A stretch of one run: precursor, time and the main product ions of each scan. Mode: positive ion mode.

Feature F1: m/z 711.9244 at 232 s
   Product m/z         I(rel)
-----------------------------
        89.058             34
       133.084             28
       144.075             16
       146.094             12
       177.109             14
       265.153             11
       392.750             12
       699.342             11
       701.436             37
       703.411             21
       704.406             14
       709.441             73
       709.952             22
       711.922            100

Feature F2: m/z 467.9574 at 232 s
   Product m/z         I(rel)
-----------------------------
        80.052             22
        89.057             58
       124.077             32
       133.083            100
       155.097             18
       166.088             22
       168.102             16
       177.113             30
       188.099             42
       199.121             17
       215.128             39
       221.136             16
       435.259             29
       453.269             17

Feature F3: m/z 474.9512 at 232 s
   Product m/z         I(rel)
-----------------------------
        80.051             37
        87.042             24
        89.058             35
       124.078             23
       133.084            100
       144.073             30
       155.098             25
       166.084             24
       168.107             19
       177.109             49
       179.004             19
       188.101             33
       189.105             23
       199.128             21

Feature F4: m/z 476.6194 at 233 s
   Product m/z         I(rel)
-----------------------------
        80.054             14
        87.042              7
        89.058             51
       102.066             13
       124.079             32
       133.083            100
       134.085             10
       146.092             15
       155.097             30
       166.088             15
       177.109             34
       188.103             10
       199.127              9
       221.137             13

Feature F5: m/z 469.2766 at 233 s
   Product m/z         I(rel)
-----------------------------
        81.032             14
        89.057            100
       102.062             13
       124.081             35
       133.082             45
       147.079             14
       155.097             32
       166.090             22
       177.112             38
       215.125             61
       221.133             29
       435.256             24
       453.269             14
       467.257             16

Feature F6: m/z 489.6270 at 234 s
   Product m/z         I(rel)
-----------------------------
        89.057            100
       102.065             37
       133.084             96
       144.077             56
       146.091             25
       155.097             59
       166.087             48
       168.105             35
       177.111             80
       188.100             28
       199.125             48
       210.114             27
       221.136             56
       254.138             29

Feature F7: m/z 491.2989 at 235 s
   Product m/z         I(rel)
-----------------------------
        87.042             12
        89.058             95
       102.066             23
       111.073              8
       124.078             13
       133.084            100
       146.092             12
       155.098             29
       168.103              9
       177.110             76
       199.123             20
       221.138             16
       265.165             13
       489.230             26

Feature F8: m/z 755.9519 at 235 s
   Product m/z         I(rel)
-----------------------------
        89.059             44
       124.083             19
       133.083             47
       187.123             18
       237.078             21
       243.146             20
       501.128             19
       522.887             18
       747.440             29
       747.935             20
       752.963             18
       753.476             93
       753.968             19
       755.942            100

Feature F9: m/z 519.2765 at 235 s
   Product m/z         I(rel)
-----------------------------
        89.057             10
       124.080              3
       131.066              4
       133.084              8
       134.085              3
       144.075              4
       175.099              3
       177.110              5
       188.094              4
       210.115             14
       254.139              3
       476.023              4
       503.936              3
       519.279            100

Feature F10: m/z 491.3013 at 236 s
   Product m/z         I(rel)
-----------------------------
        80.053             24
        89.058             64
        90.063             14
       124.079             10
       131.067              8
       133.083            100
       146.092             22
       155.077             10
       155.101             20
       175.093              9
       177.109             35
       188.104             10
       221.142             13
       489.227             25

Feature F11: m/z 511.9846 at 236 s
   Product m/z         I(rel)
-----------------------------
        89.058            100
       111.068             12
       131.068             17
       133.083             97
       144.074             28
       155.098             29
       166.087             22
       168.099             13
       177.112             72
       188.101             57
       215.122             35
       221.137             17
       309.170             17
       481.265             15

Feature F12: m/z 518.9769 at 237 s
   Product m/z         I(rel)
-----------------------------
        89.057             70
       133.084            100
       146.093             30
       166.087             28
       177.109             50
       199.122             25
       210.122             19
       221.138             39
       251.076             16
       254.142             30
       274.180             14
       276.152             31
       277.810             13
       517.295             21

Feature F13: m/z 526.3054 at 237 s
   Product m/z         I(rel)
-----------------------------
        89.058             96
       102.066             29
       124.081             16
       133.083             74
       144.077             50
       166.087             61
       177.111            100
       188.101             24
       210.115             29
       221.131             39
       254.137             17
       265.144             19
       276.153             16
       279.817             19

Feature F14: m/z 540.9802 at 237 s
   Product m/z         I(rel)
-----------------------------
        89.057            100
        90.062             26
       133.083             69
       144.076             37
       166.092             58
       177.110             99
       188.102             49
       210.113             43
       215.125             39
       232.134             28
       251.139             26
       479.284             26
       481.274             25
       540.976             64

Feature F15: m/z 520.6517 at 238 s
   Product m/z         I(rel)
-----------------------------
        80.054             11
        87.042              9
        89.058             51
       131.068             18
       133.084            100
       134.088             12
       146.091             16
       155.100             27
       177.109             33
       190.118             11
       199.127             13
       221.138             10
       243.146             11
       265.156             10

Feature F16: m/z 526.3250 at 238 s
   Product m/z         I(rel)
-----------------------------
        80.057             11
        89.059             61
       102.067             24
       124.078             30
       133.085            100
       144.075             17
       155.099             44
       168.107             15
       177.110             50
       210.115             32
       215.123             25
       221.136             29
       232.128             17
       524.129             11

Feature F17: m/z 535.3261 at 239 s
   Product m/z         I(rel)
-----------------------------
        80.054             11
        87.041             20
        89.058             75
       102.066             22
       124.079             31
       131.069             10
       133.083            100
       146.092             20
       155.099             27
       177.111             65
       199.123             19
       221.137             31
       243.153             12
       533.252             12

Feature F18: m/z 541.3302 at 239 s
   Product m/z         I(rel)
-----------------------------
        87.043             31
        89.058            100
       102.065             19
       124.081             35
       133.083             96
       134.087             18
       155.093             19
       166.088             27
       177.110             78
       188.104             37
       215.127             41
       221.139             44
       254.143             24
       523.309             17

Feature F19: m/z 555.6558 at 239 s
   Product m/z         I(rel)
-----------------------------
        87.044             28
        89.058            100
       133.085             97
       144.072             19
       155.099             62
       166.088             65
       177.111             75
       188.102             33
       199.121             20
       215.128             79
       221.141             55
       232.132             28
       298.175             22
       541.331             20

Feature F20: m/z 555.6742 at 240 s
   Product m/z         I(rel)
-----------------------------
        80.053             16
        89.059             87
       102.067             20
       133.084            100
       155.098             20
       166.087             55
       168.105             32
       177.108             48
       199.124             45
       210.114             39
       215.126             25
       221.135             18
       232.130             21
       265.165             24

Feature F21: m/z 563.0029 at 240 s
   Product m/z         I(rel)
-----------------------------
        89.058            100
       102.065             30
       117.093             21
       133.083             98
       144.073             35
       155.094             29
       166.090             41
       168.109             24
       177.110             83
       199.126             26
       210.117             21
       221.134             22
       233.075             24
       243.145             36

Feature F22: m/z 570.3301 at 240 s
   Product m/z         I(rel)
-----------------------------
        89.057             79
       133.082            100
       137.060             29
       153.874             21
       166.089             20
       177.109             19
       215.126             35
       221.138             35
       243.167             16
       254.123             31
       277.782             16
       353.221             17
       562.648             25
       565.683             23

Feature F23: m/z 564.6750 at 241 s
   Product m/z         I(rel)
-----------------------------
        87.042             10
        89.058             52
       102.064             22
       124.078             30
       133.084            100
       146.093             24
       155.099             21
       166.090              9
       177.110             70
       188.099              8
       199.122             18
       210.118             11
       221.135             34
       265.159             13

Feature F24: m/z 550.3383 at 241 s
   Product m/z         I(rel)
-----------------------------
        87.042             39
        89.058             74
       102.066             30
       124.079             44
       133.083             74
       144.077             20
       146.090             25
       155.097             34
       168.107             16
       177.111            100
       199.127             17
       221.132             24
       254.138             17
       265.159             13

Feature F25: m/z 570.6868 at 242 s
   Product m/z         I(rel)
-----------------------------
        87.038             14
        89.059            100
       124.079             46
       133.084             87
       146.094             27
       155.100             18
       166.086             19
       177.111             66
       186.116             11
       188.103             18
       199.133             12
       202.226             15
       221.134             19
       254.135             25

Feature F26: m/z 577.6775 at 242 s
   Product m/z         I(rel)
-----------------------------
        87.043             15
        89.058             76
       102.067             18
       124.078             22
       131.068             15
       133.083            100
       155.097             42
       166.089             15
       175.096             16
       177.109             53
       199.120             18
       210.113             13
       221.136             19
       265.163             12

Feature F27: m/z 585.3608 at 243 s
   Product m/z         I(rel)
-----------------------------
        80.052             24
        89.059             93
        90.060             27
       133.084            100
       155.100             28
       165.067             23
       177.110             71
       188.102             20
       199.124             44
       210.113             32
       215.128             33
       243.147             27
       254.144             32
       265.161             27

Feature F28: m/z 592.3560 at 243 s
   Product m/z         I(rel)
-----------------------------
        89.058             68
       102.063             12
       124.078             19
       125.081             14
       133.085            100
       144.077             16
       155.095             17
       166.087             26
       177.110             51
       190.121             17
       221.139             17
       243.150             20
       254.142             18
       265.165             22

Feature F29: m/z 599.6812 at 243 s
   Product m/z         I(rel)
-----------------------------
        89.058             38
       117.087             15
       133.084            100
       168.104             12
       177.111             29
       191.789             11
       199.122             34
       215.126             23
       221.134             24
       222.135             15
       232.124             12
       243.147             29
       265.168             21
       599.680             22

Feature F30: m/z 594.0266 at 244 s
   Product m/z         I(rel)
-----------------------------
        80.053             11
        89.058             70
       111.070             12
       131.070             12
       133.085            100
       134.086             13
       146.093             19
       155.097             28
       166.086             10
       177.108             48
       188.100             13
       199.124             28
       221.135             14
       265.162             18

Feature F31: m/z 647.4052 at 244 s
   Product m/z         I(rel)
-----------------------------
        89.060             17
       107.967              8
       125.090              8
       133.082             14
       177.110             12
       199.130             11
       215.126            100
       259.147             17
       303.181             21
       304.182             11
       611.360             22
       629.371             31
       644.008             14
       647.403             20

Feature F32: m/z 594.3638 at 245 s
   Product m/z         I(rel)
-----------------------------
        89.059             25
       124.079             27
       133.084            100
       133.971             10
       155.094             25
       168.103             10
       172.056             11
       177.109             51
       199.123             27
       221.134             20
       235.795             14
       344.173             11
       591.320             18
       592.295             11

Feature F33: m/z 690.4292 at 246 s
   Product m/z         I(rel)
-----------------------------
        89.055             16
       125.096              8
       133.085             19
       215.123             46
       216.128              9
       221.133              7
       237.083              9
       259.151             12
       286.162              8
       347.201             16
       381.326              8
       655.394             10
       673.408             12
       690.431            100

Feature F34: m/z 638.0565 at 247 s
   Product m/z         I(rel)
-----------------------------
        87.044             10
        89.057             58
       117.090             13
       133.085            100
       146.090             15
       155.103              9
       177.109             60
       199.122             30
       221.139             34
       265.166             13
       300.300             10
       395.230             10
       622.378             10
       635.330              9

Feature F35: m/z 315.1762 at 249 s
   Product m/z         I(rel)
-----------------------------
        96.051              4
       125.019              3
       201.092              3
       212.206              4
       230.132              4
       235.022              4
       257.125              7
       270.131              4
       287.061              5
       303.108              4
       313.150              4
       313.189              7
       313.232              4
       315.178            100

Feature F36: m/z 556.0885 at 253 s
   Product m/z         I(rel)
-----------------------------
        89.058             56
       102.070             18
       115.074             16
       118.051             15
       124.077             34
       133.084            100
       146.093             24
       155.093             19
       161.086             15
       177.106             56
       190.119             21
       221.125             16
       229.136             21
       276.153             19

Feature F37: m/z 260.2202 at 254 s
   Product m/z         I(rel)
-----------------------------
       123.115              9
       135.046              6
       147.114              5
       152.997              5
       168.025              5
       190.990              5
       214.214              4
       223.956              5
       242.212              5
       260.220            100

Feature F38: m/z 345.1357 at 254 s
   Product m/z         I(rel)
-----------------------------
       102.968              6
       130.078              8
       163.049              5
       165.068             10
       166.080              8
       193.073             11
       201.043            100
       202.054              5
       203.040             13
       207.012              5
       211.041              5
       283.166             10
       299.091              6
       328.268              6

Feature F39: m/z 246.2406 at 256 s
   Product m/z         I(rel)
-----------------------------
       136.915              5
       150.971              4
       200.119              7
       205.093              3
       206.146              5
       221.152              3
       228.231              4
       246.238            100

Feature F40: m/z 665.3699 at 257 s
   Product m/z         I(rel)
-----------------------------
        89.061              8
       133.082             13
       177.122             10
       243.150              8
       276.147              7
       291.123              8
       360.191              9
       366.137              7
       392.900             11
       441.507              7
       463.118              7
       523.229              8
       532.984              7
       665.376            100

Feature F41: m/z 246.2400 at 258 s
   Product m/z         I(rel)
-----------------------------
        88.074             22
       151.152             13
       155.138              7
       164.030              7
       173.117              5
       185.094              7
       189.160              6
       191.975              6
       202.176              5
       204.103              6
       218.025              9
       228.227              6
       243.730             10
       246.241            100

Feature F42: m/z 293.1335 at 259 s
   Product m/z         I(rel)
-----------------------------
        96.047              7
       121.100              7
       137.092              8
       161.136             11
       175.149              8
       187.114              7
       215.090              7
       225.084              7
       233.111             11
       235.045              6
       255.061              8
       255.919              9
       291.268              7
       293.136            100

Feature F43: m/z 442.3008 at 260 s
   Product m/z         I(rel)
-----------------------------
        89.055              4
        99.983              4
       143.105            100
       144.107             11
       150.969              4
       275.180              5
       276.195              7
       327.198              4
       359.171              4
       362.045              4
       419.036              6
       425.271             28
       426.282              4
       442.296             22

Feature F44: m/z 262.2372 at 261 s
   Product m/z         I(rel)
-----------------------------
        88.077              4
       118.080              5
       121.054              4
       132.907              4
       171.008              4
       182.186              6
       214.215             40
       216.127              3
       229.141              5
       245.031              4
       262.235            100

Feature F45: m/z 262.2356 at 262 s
   Product m/z         I(rel)
-----------------------------
        86.059              4
        87.878              4
        99.078              3
       122.079              5
       166.043              7
       189.044              5
       200.200              3
       214.217             20
       215.226              5
       257.134              5
       262.237            100

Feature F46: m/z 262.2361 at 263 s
   Product m/z         I(rel)
-----------------------------
        86.061              7
       143.082              4
       155.016              3
       156.993              4
       159.009              8
       176.068              7
       176.983              5
       193.904              4
       214.216             15
       216.929              4
       220.019              5
       241.092              4
       247.145              4
       262.235            100

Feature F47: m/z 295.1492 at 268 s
   Product m/z         I(rel)
-----------------------------
       123.082              4
       135.115              4
       137.092              4
       175.114              5
       231.102              5
       235.127              7
       236.135              5
       245.128              5
       246.137              5
       259.103              5
       277.146              8
       277.210              5
       293.137             12
       295.150            100

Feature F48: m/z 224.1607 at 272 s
   Product m/z         I(rel)
-----------------------------
        99.080             12
       103.052              6
       124.087              7
       165.049              6
       178.959              8
       190.994              6
       207.031             14
       208.027              5
       209.005              6
       221.908              5
       224.160            100

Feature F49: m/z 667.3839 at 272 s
   Product m/z         I(rel)
-----------------------------
        89.058             15
       197.122             10
       199.120             10
       202.185             10
       229.035              9
       232.125             10
       341.211             10
       363.134              9
       367.870             11
       410.179             16
       473.413             10
       588.188              9
       651.091             10
       667.392            100

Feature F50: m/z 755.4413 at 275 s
   Product m/z         I(rel)
-----------------------------
       133.085              9
       140.080             11
       146.092             11
       193.051             20
       210.155             13
       260.996              9
       301.155             13
       458.132             10
       464.213             12
       561.203             13
       660.364             10
       751.526              9
       753.348             12
       755.444            100

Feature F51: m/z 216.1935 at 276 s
   Product m/z         I(rel)
-----------------------------
        87.043              2
        91.019              1
       156.173              8
       158.141              2
       173.000              2
       174.183             93
       175.117              2
       175.184              7
       193.029              1
       197.153              1
       198.185              9
       201.065              1
       203.093              1
       216.195            100

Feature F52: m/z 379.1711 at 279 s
   Product m/z         I(rel)
-----------------------------
        77.037              4
       117.069              4
       119.084              7
       227.161              3
       239.143              5
       242.030              4
       303.232              3
       305.158              5
       319.153             15
       325.102              3
       335.126              3
       345.999              4
       357.992              5
       379.175            100

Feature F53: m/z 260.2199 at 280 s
   Product m/z         I(rel)
-----------------------------
        85.030              3
        86.060             11
       122.930              2
       139.058              3
       140.993              3
       156.173              7
       175.115              3
       176.100              3
       198.182            100
       199.182              7
       200.184              3
       205.010              2
       218.212              6
       260.222             31

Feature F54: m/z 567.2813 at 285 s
   Product m/z         I(rel)
-----------------------------
       120.082             19
       146.058             65
       184.132             20
       203.079             93
       236.112             18
       239.102             14
       265.088             21
       282.110             17
       303.211             28
       327.131             26
       339.141             15
       384.157             40
       386.204             18
       567.282            100

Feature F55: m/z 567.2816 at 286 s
   Product m/z         I(rel)
-----------------------------
       118.064             19
       120.078             20
       146.058            100
       184.132             29
       203.078             56
       236.104             21
       239.102             17
       265.083             17
       282.109             30
       339.136             15
       384.158             61
       386.204             22
       564.379             19
       567.283             97

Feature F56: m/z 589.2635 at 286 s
   Product m/z         I(rel)
-----------------------------
       113.052             10
       124.078             16
       199.124             18
       216.858             10
       226.187             17
       243.191             11
       299.138             30
       349.164             10
       426.191             17
       551.375             17
       561.258             14
       586.412             22
       587.288             78
       589.263            100

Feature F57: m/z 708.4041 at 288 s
   Product m/z         I(rel)
-----------------------------
       240.112             12
       290.164             10
       351.713             11
       381.245             10
       466.217             18
       504.266             10
       560.311             10
       582.079             11
       620.060             11
       653.327              9
       698.643             11
       705.405             17
       706.400             26
       708.413            100

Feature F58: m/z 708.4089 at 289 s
   Product m/z         I(rel)
-----------------------------
       120.076              9
       133.084             16
       146.056             11
       163.088             10
       174.126             13
       198.187             10
       310.153             12
       466.204             10
       601.898              9
       652.334              9
       680.009              9
       705.423             23
       706.398             21
       708.407            100

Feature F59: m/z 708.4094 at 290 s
   Product m/z         I(rel)
-----------------------------
       127.080              4
       214.115              5
       224.120              5
       233.169              4
       254.138              7
       466.209              5
       546.343              5
       590.719              4
       640.320              4
       691.909              5
       701.090              5
       705.404             19
       705.977              5
       708.406            100

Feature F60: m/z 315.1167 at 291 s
   Product m/z         I(rel)
-----------------------------
       130.095             13
       165.045              9
       167.052             10
       171.013             10
       179.087             13
       180.138              8
       231.062             10
       239.163              9
       240.082              9
       254.117             13
       256.268             11
       283.111              9
       306.113              8
       315.117            100

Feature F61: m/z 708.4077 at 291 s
   Product m/z         I(rel)
-----------------------------
       117.068              8
       133.086             13
       133.969             10
       146.056             17
       301.224              8
       349.167             10
       462.340             10
       466.210             12
       469.269             10
       644.012              8
       705.435             16
       706.374             10
       706.412             10
       708.406            100

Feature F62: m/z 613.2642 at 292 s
   Product m/z         I(rel)
-----------------------------
       123.109              9
       239.280             13
       242.164             10
       349.191             13
       356.246              9
       433.200              9
       451.180             10
       490.209              9
       528.261              9
       535.327              9
       568.248             13
       586.275             14
       611.278             11
       613.266            100

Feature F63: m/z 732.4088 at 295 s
   Product m/z         I(rel)
-----------------------------
       124.082              8
       146.058             15
       207.047              7
       225.126              7
       243.123             12
       259.101             10
       305.992              8
       338.122              8
       348.966              7
       578.779              9
       590.525             11
       644.155              8
       653.233              7
       732.408            100

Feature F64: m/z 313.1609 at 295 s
   Product m/z         I(rel)
-----------------------------
        83.084              5
        95.048              7
       111.044              6
       123.077              8
       149.026              6
       151.111             11
       179.064              6
       195.135             12
       212.130              5
       241.099              6
       264.118              8
       311.142              8
       311.182              9
       313.160            100

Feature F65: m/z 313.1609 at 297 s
   Product m/z         I(rel)
-----------------------------
        83.085              7
       119.086              6
       121.114              6
       133.096              7
       198.048              6
       209.111             12
       219.008              6
       237.115              5
       240.973              6
       255.122              6
       255.148              6
       263.011              5
       268.115              7
       313.160            100

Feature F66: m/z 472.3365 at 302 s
   Product m/z         I(rel)
-----------------------------
        89.058              3
       133.084              4
       171.136            100
       172.140             12
       177.109              2
       453.306             19
       454.308              5
       470.331             11

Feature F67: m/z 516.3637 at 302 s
   Product m/z         I(rel)
-----------------------------
        89.058              3
       133.084              5
       171.136            100
       172.139             10
       177.110              3
       303.214              1
       497.331             20
       498.334              5
       514.357             24
       516.362              1

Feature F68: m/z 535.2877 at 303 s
   Product m/z         I(rel)
-----------------------------
       159.112              4
       228.932              2
       233.075              2
       261.132              3
       276.170              2
       337.225              3
       387.276              2
       439.241              2
       490.883              2
       504.613              2
       508.154              2
       518.298              2
       533.291              5
       535.288            100

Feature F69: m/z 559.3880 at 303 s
   Product m/z         I(rel)
-----------------------------
        89.058              5
       133.084              6
       171.136            100
       172.140             11
       177.111              3
       221.138              1
       303.213              2
       541.359             26
       542.362              6
       543.362              2
       559.388             17

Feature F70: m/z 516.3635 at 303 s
   Product m/z         I(rel)
-----------------------------
        89.058              3
       133.084              4
       171.136            100
       172.140              9
       177.110              3
       303.216              1
       497.332             19
       498.334              5
       499.339              1
       514.358             26
       516.366              2

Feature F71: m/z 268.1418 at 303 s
   Product m/z         I(rel)
-----------------------------
        89.044              8
       145.021             13
       163.027              8
       171.135             55
       172.039             10
       183.074             20
       189.039             20
       204.084              9
       207.056             12
       211.097              8
       224.105              9
       233.073             16
       251.073             29
       268.141            100

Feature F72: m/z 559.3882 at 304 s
   Product m/z         I(rel)
-----------------------------
        89.058              6
       133.084              6
       171.136            100
       172.139             10
       177.109              2
       215.161              1
       221.137              1
       303.216              2
       541.358             23
       542.362              7
       543.364              2
       559.387             15

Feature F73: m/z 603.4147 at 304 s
   Product m/z         I(rel)
-----------------------------
        89.058              7
       127.110              1
       133.084              7
       171.136            100
       172.139             11
       177.109              3
       303.214              2
       585.385             18
       586.387              5
       587.390              1
       603.414             17

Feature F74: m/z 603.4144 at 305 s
   Product m/z         I(rel)
-----------------------------
        89.058              6
       133.083              7
       171.136            100
       172.139             12
       177.109              3
       215.161              1
       221.136              1
       303.216              2
       463.249              1
       585.385             24
       586.387              8
       587.392              1
       603.415             26

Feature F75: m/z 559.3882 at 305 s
   Product m/z         I(rel)
-----------------------------
        89.058              3
       133.084              4
       171.136            100
       172.139             11
       177.110              2
       215.163              1
       303.215              2
       419.222              1
       541.358             18
       542.364              5
       543.365              2
       559.386             12

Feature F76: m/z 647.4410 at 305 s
   Product m/z         I(rel)
-----------------------------
        89.058              7
       127.108              1
       133.084              9
       171.136            100
       172.139             10
       173.142              1
       177.112              3
       215.164              1
       303.215              1
       507.276              1
       629.411             12
       630.417              4
       631.421              1
       647.441             19

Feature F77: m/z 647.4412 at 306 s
   Product m/z         I(rel)
-----------------------------
        89.058              6
       133.084              8
       171.136            100
       172.140             10
       177.110              3
       215.162              1
       221.135              1
       303.216              2
       507.276              1
       629.410             21
       630.416              7
       631.417              2
       647.441             33

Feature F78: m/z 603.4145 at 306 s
   Product m/z         I(rel)
-----------------------------
        89.059              7
       133.084              6
       171.136            100
       172.139              9
       177.109              4
       221.138              1
       303.214              1
       585.386             17
       586.386              5
       587.389              1
       603.414             16

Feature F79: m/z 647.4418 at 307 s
   Product m/z         I(rel)
-----------------------------
        89.058              7
       133.084              7
       171.136            100
       172.139              9
       177.110              2
       215.163              1
       303.213              2
       507.279              1
       629.410             14
       630.412              4
       645.414              1
       647.442             19

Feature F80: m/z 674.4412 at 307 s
   Product m/z         I(rel)
-----------------------------
        89.058              8
       127.109              1
       133.083              9
       171.136            100
       172.140             10
       177.108              3
       215.164              1
       221.136              1
       259.188              2
       265.164              1
       303.216              3
       347.242              1
       674.442              5

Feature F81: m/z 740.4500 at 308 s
   Product m/z         I(rel)
-----------------------------
       171.137              6
       172.140              2
       595.323              2
       736.508              2
       740.449            100

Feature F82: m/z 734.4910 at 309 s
   Product m/z         I(rel)
-----------------------------
        89.059              6
       127.111              2
       133.085              9
       171.136            100
       172.138             10
       173.140              2
       177.110              3
       215.161              3
       259.186              2
       305.116              2
       717.457              6
       718.462              5
       732.405              3
       734.492             80

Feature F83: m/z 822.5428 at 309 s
   Product m/z         I(rel)
-----------------------------
        89.058              6
       131.069              3
       133.085              9
       171.135            100
       172.136              7
       173.146              2
       175.095              2
       177.109              4
       215.164              2
       279.169              2
       456.077              2
       805.519              5
       806.505              2
       822.545             65

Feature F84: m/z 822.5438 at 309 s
   Product m/z         I(rel)
-----------------------------
        89.058             10
       133.085              7
       171.136             83
       172.138              7
       177.110              5
       259.187              2
       425.248              2
       574.837              2
       683.384              2
       770.766              2
       805.529              5
       806.525              6
       807.538              2
       822.543            100

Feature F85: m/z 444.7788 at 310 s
   Product m/z         I(rel)
-----------------------------
        80.053              5
        89.058             14
       109.098              6
       127.111              9
       133.085             16
       171.136            100
       172.141              7
       177.110              9
       193.048              4
       259.181              4
       276.155              4
       385.092              6
       400.290              4
       427.281              4

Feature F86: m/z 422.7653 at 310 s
   Product m/z         I(rel)
-----------------------------
        89.058             16
       127.105             12
       133.056              6
       134.094              6
       166.091              8
       170.189              6
       171.136            100
       188.100              5
       189.051              5
       243.138              5
       296.015              5
       305.128              7
       339.207              6
       421.218              6

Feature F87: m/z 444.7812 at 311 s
   Product m/z         I(rel)
-----------------------------
       132.102              8
       149.019              7
       171.135            100
       172.141             10
       191.139              8
       223.146              9
       273.178             10
       283.166             10
       284.169             14
       365.146             10
       409.262              7
       410.294              8
       427.280             35
       428.282             18

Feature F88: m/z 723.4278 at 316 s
   Product m/z         I(rel)
-----------------------------
       117.070              4
       146.091              4
       296.982              4
       307.133              4
       391.299              4
       411.199              5
       411.250            100
       412.258             26
       415.265              4
       437.183              4
       606.552              4
       625.292              4
       672.681              5
       721.438             22

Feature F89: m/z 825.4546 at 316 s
   Product m/z         I(rel)
-----------------------------
       119.084              7
       409.225              8
       411.203              7
       413.237              7
       415.205              9
       437.194            100
       438.202             33
       443.047              7
       513.301             12
       521.215              9
       525.291              7
       531.229              7
       724.784              7
       823.536              7

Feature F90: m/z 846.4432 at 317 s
   Product m/z         I(rel)
-----------------------------
       119.083             57
       120.085              9
       135.078             21
       281.139              6
       282.136              7
       357.144              7
       415.212            100
       416.213             17
       432.230             18
       437.191             29
       438.192              8
       515.886              6
       666.365              5
       805.110              5

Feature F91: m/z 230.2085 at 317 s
   Product m/z         I(rel)
-----------------------------
        86.106              2
       119.045              2
       161.084              2
       184.202              2
       185.215              3
       200.806              2
       202.215             39
       203.220              8
       212.198             12
       212.238              3
       213.203              5
       214.207              2
       230.211            100

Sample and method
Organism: Homo sapiens
Mass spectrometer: maXis impact HD
Sample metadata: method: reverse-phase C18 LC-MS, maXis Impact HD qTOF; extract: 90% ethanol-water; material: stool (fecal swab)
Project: American Gut Phase 1 - Metabolomics
Tags: human, stool, fecal, metabolome
Repository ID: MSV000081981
